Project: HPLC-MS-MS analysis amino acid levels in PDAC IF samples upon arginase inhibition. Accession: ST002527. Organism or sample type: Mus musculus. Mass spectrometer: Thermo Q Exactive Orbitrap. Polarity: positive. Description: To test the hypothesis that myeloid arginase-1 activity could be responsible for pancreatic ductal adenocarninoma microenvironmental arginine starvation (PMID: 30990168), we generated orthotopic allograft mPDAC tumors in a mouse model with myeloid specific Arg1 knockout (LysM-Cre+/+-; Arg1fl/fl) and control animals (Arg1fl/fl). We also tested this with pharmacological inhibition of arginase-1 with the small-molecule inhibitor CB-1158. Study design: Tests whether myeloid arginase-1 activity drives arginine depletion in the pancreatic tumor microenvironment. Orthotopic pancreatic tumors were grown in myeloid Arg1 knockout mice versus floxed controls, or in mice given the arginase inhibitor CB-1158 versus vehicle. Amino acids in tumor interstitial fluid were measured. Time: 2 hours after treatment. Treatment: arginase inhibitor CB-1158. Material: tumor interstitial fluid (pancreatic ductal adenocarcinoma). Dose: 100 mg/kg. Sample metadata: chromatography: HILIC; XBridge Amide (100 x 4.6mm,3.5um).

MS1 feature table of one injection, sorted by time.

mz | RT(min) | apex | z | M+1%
99.055 | 8.18 | 3.9e4 | - | -
176.139 | 8.20 | 6.4e5 | 1 | 9
131.118 | 8.20 | 6.3e5 | - | -
194.117 | 8.20 | 6.2e5 | - | -
203.139 | 8.20 | 6.0e5 | 1 | 10
120.102 | 8.20 | 5.8e5 | 1 | 8
184.090 | 8.20 | 4.5e5 | - | -
106.086 | 8.20 | 2.6e5 | - | -
143.081 | 8.20 | 2.2e5 | - | -
180.086 | 8.20 | 2.1e5 | - | -
252.144 | 8.20 | 2.0e5 | - | -
156.042 | 8.20 | 1.9e5 | - | -
140.068 | 8.20 | 1.5e5 | - | -
262.201 | 8.20 | 1.2e5 | - | -
346.331 | 8.20 | 1.2e5 | - | -
227.138 | 8.20 | 1.0e5 | - | -
89.107 | 8.20 | 9.3e4 | - | -
375.097 | 8.20 | 8.9e4 | - | -
158.117 | 8.20 | 8.1e4 | - | -
302.905 | 8.20 | 7.2e4 | - | -
150.112 | 8.20 | 6.7e4 | - | -
118.090 | 8.20 | 6.1e4 | - | -
147.078 | 8.20 | 5.8e4 | - | -
147.162 | 8.20 | 5.3e4 | - | -
154.215 | 8.20 | 4.9e4 | - | -
125.107 | 8.20 | 3.6e4 | - | -
204.220 | 8.20 | 3.6e4 | - | -
387.179 | 8.20 | 3.6e4 | - | -
104.104 | 8.23 | 3.7e5 | - | -
198.052 | 8.23 | 9.9e4 | - | -
190.118 | 8.23 | 7.1e4 | - | -
261.130 | 8.23 | 5.6e4 | - | -
256.982 | 8.23 | 4.3e4 | - | -
227.223 | 8.25 | 5.3e5 | 1 | 13
161.092 | 8.25 | 2.5e5 | - | -
180.090 | 8.25 | 1.7e5 | - | -
134.117 | 8.25 | 1.3e5 | - | -
203.183 | 8.25 | 7.0e4 | - | -
190.971 | 8.25 | 6.7e4 | - | -
301.029 | 8.25 | 5.2e4 | - | -
83.063 | 8.25 | 4.7e4 | - | -
101.071 | 8.28 | 9.4e5 | - | -
112.896 | 8.28 | 5.1e5 | - | -
96.922 | 8.28 | 4.5e5 | - | -
222.005 | 8.28 | 3.3e5 | - | -
202.969 | 8.28 | 3.0e5 | - | -
80.948 | 8.28 | 2.6e5 | - | -
218.943 | 8.28 | 2.3e5 | - | -
138.938 | 8.28 | 1.7e5 | - | -
158.154 | 8.28 | 1.7e5 | - | -
237.979 | 8.28 | 1.5e5 | - | -
114.893 | 8.28 | 1.3e5 | - | -
98.919 | 8.28 | 1.3e5 | - | -
160.901 | 8.28 | 1.3e5 | - | -
144.927 | 8.28 | 1.2e5 | - | -
150.977 | 8.28 | 1.1e5 | - | -
217.118 | 8.28 | 1.1e5 | - | -
252.972 | 8.28 | 9.9e4 | - | -
288.074 | 8.28 | 9.3e4 | - | -
106.046 | 8.28 | 8.9e4 | - | -
122.964 | 8.28 | 8.9e4 | - | -
270.982 | 8.28 | 7.2e4 | - | -
180.978 | 8.28 | 7.2e4 | - | -
185.021 | 8.28 | 7.1e4 | - | -
166.950 | 8.28 | 6.8e4 | - | -
128.953 | 8.28 | 6.0e4 | - | -
364.117 | 8.28 | 5.2e4 | - | -
122.945 | 8.28 | 5.1e4 | - | -
223.058 | 8.28 | 5.1e4 | - | -
255.008 | 8.28 | 4.2e4 | - | -
286.248 | 8.28 | 3.8e4 | - | -
146.019 | 8.30 | 2.7e5 | - | -
191.139 | 8.30 | 2.3e5 | - | -
186.995 | 8.30 | 2.2e5 | - | -
78.956 | 8.30 | 2.1e5 | - | -
246.206 | 8.30 | 1.7e5 | - | -
94.930 | 8.30 | 1.5e5 | - | -
102.091 | 8.30 | 1.5e5 | - | -
380.148 | 8.30 | 1.2e5 | - | -
135.003 | 8.30 | 9.6e4 | - | -
278.955 | 8.30 | 9.2e4 | - | -
311.123 | 8.30 | 7.3e4 | - | -
196.952 | 8.30 | 6.3e4 | - | -
265.081 | 8.30 | 5.3e4 | - | -
247.128 | 8.32 | 2.4e5 | - | -
241.029 | 8.32 | 2.2e5 | - | -
213.063 | 8.32 | 1.6e5 | - | -
332.094 | 8.32 | 1.6e5 | - | -
272.977 | 8.32 | 1.2e5 | - | -
80.049 | 8.32 | 1.2e5 | - | -
268.967 | 8.32 | 7.6e4 | - | -
187.108 | 8.32 | 7.3e4 | - | -
217.104 | 8.32 | 6.9e4 | - | -
153.066 | 8.32 | 6.4e4 | - | -
188.175 | 8.32 | 6.3e4 | - | -
147.113 | 8.32 | 5.9e4 | - | -
235.238 | 8.32 | 5.0e4 | - | -
310.113 | 8.35 | 5.9e5 | - | -
162.087 | 8.35 | 4.4e5 | - | -
257.003 | 8.35 | 3.2e5 | - | -
